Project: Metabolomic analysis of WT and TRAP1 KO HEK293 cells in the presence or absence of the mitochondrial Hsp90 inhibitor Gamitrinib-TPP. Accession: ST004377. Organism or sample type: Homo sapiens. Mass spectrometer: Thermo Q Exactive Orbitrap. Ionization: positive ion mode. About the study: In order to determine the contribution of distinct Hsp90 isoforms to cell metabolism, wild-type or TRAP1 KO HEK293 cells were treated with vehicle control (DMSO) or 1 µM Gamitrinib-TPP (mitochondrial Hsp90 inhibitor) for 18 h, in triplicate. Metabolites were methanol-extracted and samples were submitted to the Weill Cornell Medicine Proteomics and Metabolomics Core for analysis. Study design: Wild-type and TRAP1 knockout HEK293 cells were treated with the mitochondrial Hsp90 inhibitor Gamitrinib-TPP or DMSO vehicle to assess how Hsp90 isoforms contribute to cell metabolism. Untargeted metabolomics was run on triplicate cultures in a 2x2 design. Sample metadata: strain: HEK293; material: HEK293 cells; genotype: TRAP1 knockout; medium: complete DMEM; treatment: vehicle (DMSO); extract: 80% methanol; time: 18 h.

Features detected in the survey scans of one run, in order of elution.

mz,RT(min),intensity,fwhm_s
144.048,2.81,3.9e4,11
174.149,2.81,3.0e4,19
114.099,2.81,1.9e4,8
96.081,2.83,4.0e4,11
79.054,2.83,3.1e4,9
121.974,2.83,2.3e4,185
155.118,2.85,2.1e5,11
265.112,2.85,5.5e4,13
204.105,2.85,4.7e4,9
315.141,2.85,2.9e4,11
235.098,2.85,2.4e4,15
79.042,2.85,1.4e4,235
310.186,2.87,9.5e4,11
212.149,2.87,8.1e4,12
217.104,2.87,7.3e4,9
280.175,2.87,2.4e4,12
517.331,2.87,2.0e4,17
97.065,2.87,1.4e4,12
294.110,2.90,2.5e4,8
293.159,2.90,1.6e4,8
204.083,2.90,1.6e4,9
244.034,2.94,7.3e4,8
203.008,2.94,4.3e4,9
172.097,2.94,4.2e4,13
239.079,2.94,3.4e4,9
252.123,2.94,3.2e4,15
353.048,2.96,3.1e4,9
327.148,2.96,1.6e4,25
150.055,2.98,2.7e4,12
182.081,3.01,2.1e4,13
271.115,3.03,5.7e4,7
153.052,3.03,1.7e4,41
266.160,3.05,5.6e4,9
249.133,3.05,5.2e4,9
279.170,3.05,1.8e4,9
151.033,3.05,1.6e4,11
134.081,3.07,2.4e4,9
226.180,3.10,1.8e5,5
218.139,3.10,1.4e5,9
266.173,3.10,1.2e5,5
